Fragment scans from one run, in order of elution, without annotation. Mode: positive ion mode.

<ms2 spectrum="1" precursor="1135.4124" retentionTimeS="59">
<mz>126.056 138.054 167.032 168.064 186.076 204.085 232.084 274.092 292.102 293.106 366.139 367.142 528.190 657.234</mz>
<y>10 19 14 35 19 76 10 100 51 11 75 10 11 15</y>
</ms2>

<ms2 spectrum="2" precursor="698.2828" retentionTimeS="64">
<mz>121.026 126.054 138.056 179.031 187.145 197.046 204.086 215.138 217.083 232.081 234.107 274.092 292.101 448.239</mz>
<y>13 12 14 13 13 22 33 17 27 12 33 100 27 16</y>
</ms2>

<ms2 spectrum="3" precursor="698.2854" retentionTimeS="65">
<mz>126.055 138.054 167.033 168.066 178.048 179.034 186.076 197.045 204.085 215.136 217.077 234.108 274.092 292.103</mz>
<y>19 25 39 17 21 15 15 32 19 27 20 38 100 43</y>
</ms2>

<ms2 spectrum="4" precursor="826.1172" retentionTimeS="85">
<mz>126.054 138.056 144.077 146.057 186.072 188.070 189.073 205.097 207.111 477.991 540.006 622.027 623.030 624.036</mz>
<y>3 4 4 10 5 58 10 16 3 4 3 100 16 5</y>
</ms2>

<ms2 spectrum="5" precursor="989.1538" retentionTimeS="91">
<mz>151.086 160.042 174.057 175.088 189.069 204.086 261.104 279.116 306.125 307.111 324.136 325.137 368.126 369.126</mz>
<y>9 17 13 16 8 8 8 15 7 36 100 22 35 7</y>
</ms2>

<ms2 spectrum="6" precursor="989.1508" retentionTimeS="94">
<mz>106.064 147.093 160.043 174.058 175.086 189.068 191.083 279.115 307.110 308.115 324.137 325.140 326.137 368.126</mz>
<y>9 7 9 10 16 8 12 10 46 10 100 17 9 32</y>
</ms2>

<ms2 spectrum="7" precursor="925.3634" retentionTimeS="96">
<mz>160.043 174.057 175.086 204.086 274.092 292.102 306.165 307.109 324.137 325.140 368.125 495.179 534.276 535.281</mz>
<y>14 12 14 29 42 29 12 29 100 17 26 13 39 14</y>
</ms2>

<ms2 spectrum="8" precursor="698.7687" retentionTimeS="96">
<mz>104.053 167.031 185.091 186.074 197.045 203.101 204.086 247.111 274.092 275.093 292.101 316.133 449.209 450.203</mz>
<y>29 33 28 19 26 21 39 22 100 20 43 26 25 20</y>
</ms2>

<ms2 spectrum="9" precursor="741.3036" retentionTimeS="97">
<mz>121.027 126.054 167.034 179.033 186.076 189.087 197.044 204.085 229.117 274.092 292.103 306.163 399.188 534.275</mz>
<y>17 16 26 13 14 20 34 23 17 100 25 18 13 35</y>
</ms2>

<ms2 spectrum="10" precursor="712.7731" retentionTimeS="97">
<mz>138.055 167.033 179.034 182.045 186.075 197.044 204.086 219.133 256.081 274.091 292.102 316.102 334.113 435.207</mz>
<y>21 29 69 17 40 36 46 30 18 100 35 74 29 47</y>
</ms2>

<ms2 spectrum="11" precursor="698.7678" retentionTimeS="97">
<mz>121.027 126.055 167.032 186.076 197.045 203.102 204.087 232.081 247.109 256.081 274.091 292.101 316.130 449.204</mz>
<y>15 12 26 19 26 15 29 11 24 19 100 23 23 22</y>
</ms2>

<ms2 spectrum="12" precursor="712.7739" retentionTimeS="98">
<mz>121.028 126.053 167.032 179.033 186.076 197.045 204.085 219.134 256.082 274.090 292.101 316.102 334.112 435.205</mz>
<y>23 35 34 55 25 50 35 33 26 100 24 86 35 26</y>
</ms2>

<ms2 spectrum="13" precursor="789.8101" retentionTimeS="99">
<mz>138.056 167.035 179.033 197.044 204.085 215.055 274.093 275.093 292.103 344.181 345.179 431.219 631.296 632.295</mz>
<y>17 31 18 28 57 16 100 31 37 59 17 19 35 16</y>
</ms2>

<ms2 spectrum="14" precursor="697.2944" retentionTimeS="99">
<mz>167.034 179.033 186.075 197.044 204.086 228.133 247.109 256.081 274.092 275.094 292.102 316.130 446.261 449.204</mz>
<y>26 14 21 26 22 14 14 18 100 14 33 15 16 22</y>
</ms2>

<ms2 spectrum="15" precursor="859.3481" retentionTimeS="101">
<mz>116.070 138.054 145.051 163.059 168.065 186.077 204.086 366.137 368.195 386.203 501.265 571.271 589.282 704.342</mz>
<y>15 25 20 24 37 22 100 22 13 23 16 12 24 32</y>
</ms2>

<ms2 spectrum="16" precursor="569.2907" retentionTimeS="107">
<mz>164.105 186.112 196.132 210.112 230.137 245.183 277.193 323.195 324.199 333.087 335.196 353.206 371.217 389.227</mz>
<y>12 8 30 8 9 7 6 100 13 6 7 17 17 7</y>
</ms2>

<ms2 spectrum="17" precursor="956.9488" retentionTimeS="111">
<mz>126.055 138.054 167.033 179.033 186.076 197.044 204.086 215.139 256.081 274.092 275.095 292.102 495.180 751.434</mz>
<y>7 7 16 8 14 17 25 10 9 100 14 40 6 12</y>
</ms2>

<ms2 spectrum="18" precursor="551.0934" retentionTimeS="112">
<mz>106.065 146.060 160.042 191.081 201.065 249.069 259.071 267.079 277.064 278.048 295.074 312.100 333.090 334.093</mz>
<y>100 19 53 53 28 33 28 24 23 22 32 64 89 17</y>
</ms2>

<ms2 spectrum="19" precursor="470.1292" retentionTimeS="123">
<mz>114.038 160.042 161.044 162.043 165.090 173.068 177.052 201.065 213.127 225.114 229.152 234.113 265.161 414.172</mz>
<y>23 100 19 30 52 25 34 45 20 22 19 22 24 25</y>
</ms2>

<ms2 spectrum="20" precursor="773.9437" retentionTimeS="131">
<mz>126.021 208.062 335.233 337.254 355.262 462.265 463.270 464.264 478.264 480.276 481.279 482.276 496.269 498.286</mz>
<y>61 9 8 31 21 76 20 9 16 100 29 9 12 19</y>
</ms2>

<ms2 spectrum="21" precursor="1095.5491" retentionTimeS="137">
<mz>319.245 337.253 338.256 462.266 463.268 464.274 480.275 481.278 482.282 498.286 499.289 516.295 517.298 1015.575</mz>
<y>5 21 7 100 35 20 68 19 7 48 11 21 6 6</y>
</ms2>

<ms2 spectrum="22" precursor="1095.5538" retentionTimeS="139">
<mz>126.023 337.253 462.267 463.269 464.278 465.287 480.278 481.283 482.286 498.283 499.292 516.296 517.298 1015.594</mz>
<y>7 15 100 16 20 7 40 15 9 31 14 13 6 8</y>
</ms2>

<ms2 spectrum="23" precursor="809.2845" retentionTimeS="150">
<mz>205.090 255.112 286.128 299.139 300.140 301.116 317.113 327.133 328.133 411.152 457.133 515.228 587.198 809.286</mz>
<y>5 7 7 100 18 16 8 5 5 12 5 5 5 44</y>
</ms2>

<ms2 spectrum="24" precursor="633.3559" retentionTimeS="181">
<mz>130.050 130.079 135.114 144.100 145.100 164.036 165.092 183.116 185.134 235.097 241.188 409.300 455.350 633.351</mz>
<y>33 24 16 23 16 18 30 18 16 20 16 19 16 100</y>
</ms2>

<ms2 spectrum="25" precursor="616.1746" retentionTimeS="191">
<mz>121.102 141.020 149.131 199.008 217.199 385.347 386.347 443.348 498.134 557.164 558.166 561.373 614.184 616.175</mz>
<y>5 5 5 5 5 16 9 5 7 36 13 5 10 100</y>
</ms2>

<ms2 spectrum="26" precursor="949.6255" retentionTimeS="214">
<mz>104.105 184.073 185.079 258.106 459.250 478.328 496.339 497.343 498.344 518.321 519.325</mz>
<y>18 63 3 3 4 7 100 32 5 5 2</y>
</ms2>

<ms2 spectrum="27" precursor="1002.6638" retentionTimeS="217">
<mz>104.106 184.073 459.248 460.252 478.330 496.338 497.342 498.346 508.339 518.321 519.326 520.324 991.670 992.675</mz>
<y>35 44 24 9 6 100 31 5 7 75 18 5 14 9</y>
</ms2>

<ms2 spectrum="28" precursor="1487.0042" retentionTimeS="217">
<mz>104.106 184.073 478.327 496.340 497.343 498.346 510.355 599.437 991.672 992.674 993.676</mz>
<y>8 11 5 100 30 5 2 4 46 26 8</y>
</ms2>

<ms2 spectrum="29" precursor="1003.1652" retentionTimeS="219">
<mz>104.105 184.074 459.247 460.252 478.329 496.340 497.343 508.342 510.349 518.256 518.320 519.324 991.665 992.664</mz>
<y>40 62 34 10 7 100 35 8 9 8 71 32 19 7</y>
</ms2>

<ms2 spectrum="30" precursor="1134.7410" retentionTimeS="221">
<mz>104.106 184.073 478.328 496.339 497.343 498.347 518.323 519.324</mz>
<y>16 24 4 100 32 5 2 2</y>
</ms2>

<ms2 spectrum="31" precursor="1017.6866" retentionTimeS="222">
<mz>104.106 184.073 185.075 459.248 460.245 478.334 496.338 497.341 504.349 518.319 519.325 522.354 523.357 1017.687</mz>
<y>33 100 7 15 5 4 63 17 4 29 15 44 15 17</y>
</ms2>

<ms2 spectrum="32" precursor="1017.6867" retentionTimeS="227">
<mz>104.106 184.073 478.330 496.338 497.344 498.342 504.342 518.317 522.354 523.357 524.360 544.337 545.344 1017.684</mz>
<y>29 60 7 100 22 5 7 7 90 26 6 6 5 20</y>
</ms2>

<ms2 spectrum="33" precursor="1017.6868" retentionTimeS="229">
<mz>104.106 184.073 258.109 438.305 485.268 496.338 497.342 504.344 510.356 518.328 522.355 523.358 544.331 1017.686</mz>
<y>36 86 8 7 9 92 26 12 6 7 100 28 12 15</y>
</ms2>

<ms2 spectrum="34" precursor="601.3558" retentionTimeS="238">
<mz>98.982 104.106 155.010 165.090 199.020 217.031 313.156 335.072 341.304 342.307 343.305 425.340 427.347 473.264</mz>
<y>7 6 8 7 24 9 6 9 100 17 8 13 6 7</y>
</ms2>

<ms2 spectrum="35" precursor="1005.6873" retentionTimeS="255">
<mz>104.106 184.073 185.078 341.301 482.319 506.357 508.365 524.259 524.371 525.306 525.373 526.288 526.377 546.349</mz>
<y>29 44 3 3 4 4 2 5 100 3 31 5 4 4</y>
</ms2>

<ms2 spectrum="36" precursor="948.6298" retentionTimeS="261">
<mz>104.106 173.021 184.073 185.075 258.106 426.355 487.270 506.360 507.361 524.264 524.371 525.286 525.372 546.348</mz>
<y>13 6 47 9 6 28 6 13 6 6 100 7 35 23</y>
</ms2>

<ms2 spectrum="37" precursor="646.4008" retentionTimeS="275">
<mz>159.092 165.089 184.071 187.070 199.021 468.358 469.364 470.366 471.372 627.386 646.398</mz>
<y>3 4 3 3 22 2 100 37 7 3 7</y>
</ms2>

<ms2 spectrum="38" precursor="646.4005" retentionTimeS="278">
<mz>165.093 166.095 199.020 468.356 469.364 470.367 471.369 628.380 646.399</mz>
<y>3 3 17 3 100 39 8 3 7</y>
</ms2>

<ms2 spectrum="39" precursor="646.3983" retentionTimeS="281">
<mz>121.067 165.091 166.092 181.011 184.077 199.021 200.024 217.031 275.170 468.361 469.365 470.367 471.368 646.399</mz>
<y>2 3 3 2 4 14 3 2 2 3 100 52 7 5</y>
</ms2>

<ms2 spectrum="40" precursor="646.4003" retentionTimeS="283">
<mz>165.089 184.076 199.021 217.027 451.353 469.015 469.245 469.365 470.367 471.371 513.313 643.983 644.018 646.399</mz>
<y>4 4 14 3 4 3 5 100 32 8 4 3 4 9</y>
</ms2>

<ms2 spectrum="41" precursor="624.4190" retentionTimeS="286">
<mz>165.091 166.093 331.955 393.969 413.977 415.969 455.988 475.992 477.989 540.006 541.005 558.015 622.028</mz>
<y>32 5 3 3 3 2 4 4 6 16 2 5 100</y>
</ms2>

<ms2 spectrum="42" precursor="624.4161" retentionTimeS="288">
<mz>165.091 166.095 331.955 351.962 393.970 413.973 415.970 455.988 475.994 477.990 540.006 541.007 558.015 622.028</mz>
<y>41 6 4 2 5 3 3 3 3 8 16 2 6 100</y>
</ms2>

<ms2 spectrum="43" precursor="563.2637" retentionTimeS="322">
<mz>106.063 121.100 131.085 174.058 175.060 184.075 221.096 228.118 312.203 445.235 504.277 505.258 548.241 563.265</mz>
<y>9 8 6 10 7 14 7 7 6 6 11 16 6 100</y>
</ms2>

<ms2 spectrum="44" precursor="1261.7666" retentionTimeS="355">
<mz>126.053 138.053 144.066 168.067 186.076 187.075 204.057 204.087 205.088 366.139 367.143 554.517 572.525 784.604</mz>
<y>9 8 7 5 50 7 6 75 13 100 17 5 8 4</y>
</ms2>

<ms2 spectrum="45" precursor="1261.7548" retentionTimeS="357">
<mz>138.053 144.064 168.063 186.075 187.076 204.086 205.086 366.077 366.138 367.141 528.177 554.522 572.522 782.557</mz>
<y>10 8 5 24 6 56 5 13 100 22 5 5 7 6</y>
</ms2>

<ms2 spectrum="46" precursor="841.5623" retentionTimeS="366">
<mz>146.983 164.991 184.072 207.989 423.277 441.283 511.722 623.421 641.431 642.423 782.562 783.574 839.542 841.560</mz>
<y>17 10 83 10 22 26 11 19 14 15 17 14 12 100</y>
</ms2>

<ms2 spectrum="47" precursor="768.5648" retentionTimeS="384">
<mz>83.087 124.993 146.982 164.991 183.986 184.073 185.076 279.265 585.477 709.496 710.511 765.539 766.581 768.565</mz>
<y>5 8 24 5 5 100 12 5 6 9 7 5 7 6</y>
</ms2>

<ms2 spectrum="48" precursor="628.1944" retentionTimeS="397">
<mz>167.054 223.062 224.062 225.042 285.009 286.008 299.062 300.063 303.014 331.102 355.068 356.065 359.029 373.077</mz>
<y>27 68 21 32 44 20 68 16 19 22 100 34 38 21</y>
</ms2>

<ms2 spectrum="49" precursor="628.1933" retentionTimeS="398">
<mz>223.063 224.065 225.045 226.042 268.977 285.006 299.061 303.018 331.101 343.102 355.069 356.071 359.026 371.099</mz>
<y>58 23 39 24 25 23 100 39 45 29 86 32 48 23</y>
</ms2>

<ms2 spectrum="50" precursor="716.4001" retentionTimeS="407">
<mz>95.088 104.047 111.040 119.084 120.088 133.065 171.016 184.072 237.098 251.112 263.122 303.180 304.841 699.359</mz>
<y>10 7 9 100 11 10 9 10 8 8 16 24 8 11</y>
</ms2>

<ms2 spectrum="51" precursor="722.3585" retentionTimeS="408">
<mz>107.079 114.882 119.084 123.109 175.126 184.073 292.300 322.869 409.682 414.866 447.306 525.353 685.422 722.353</mz>
<y>11 9 19 13 9 39 9 9 10 11 10 9 12 100</y>
</ms2>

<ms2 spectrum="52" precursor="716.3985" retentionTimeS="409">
<mz>111.046 117.091 119.084 120.090 129.051 133.065 171.047 184.076 199.117 200.112 237.103 281.128 303.182 564.297</mz>
<y>20 12 100 19 16 11 12 26 10 10 11 11 17 10</y>
</ms2>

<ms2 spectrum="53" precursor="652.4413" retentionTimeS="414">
<mz>162.910 178.121 218.155 219.158 264.270 264.843 269.300 282.277 300.306 435.238 435.299 436.300 611.579 634.614</mz>
<y>7 7 100 23 17 8 7 13 7 8 87 17 8 8</y>
</ms2>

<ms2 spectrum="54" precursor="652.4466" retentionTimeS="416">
<mz>142.939 176.109 178.126 184.073 190.119 190.164 217.892 218.154 219.157 264.272 264.841 435.300 436.301 437.300</mz>
<y>8 6 5 13 5 5 5 92 35 7 5 100 43 13</y>
</ms2>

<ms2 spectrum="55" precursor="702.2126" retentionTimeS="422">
<mz>167.056 184.075 223.064 225.043 285.008 299.061 300.064 355.069 356.070 357.065 359.029 371.099 373.082 429.087</mz>
<y>26 25 76 40 33 87 32 100 37 27 51 24 32 31</y>
</ms2>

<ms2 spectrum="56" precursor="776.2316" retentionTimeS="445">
<mz>184.072 223.064 225.045 285.011 299.060 300.060 341.018 355.069 356.070 359.028 360.026 371.099 373.080 429.093</mz>
<y>38 51 24 50 54 17 20 100 35 43 21 28 20 25</y>
</ms2>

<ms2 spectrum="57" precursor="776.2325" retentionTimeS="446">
<mz>167.055 223.065 224.062 225.045 267.001 285.011 299.062 300.063 341.015 355.069 356.070 359.028 371.099 429.089</mz>
<y>16 42 18 41 19 33 43 17 17 100 45 48 24 36</y>
</ms2>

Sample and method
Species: Mus musculus
Instrument: impact
Run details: material: feces; genotype: ApoE knockout
Data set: ApoE-Knockout Mice Hypoxia Antibiotics
Tags: Fecal, Mouse, Hypoxia
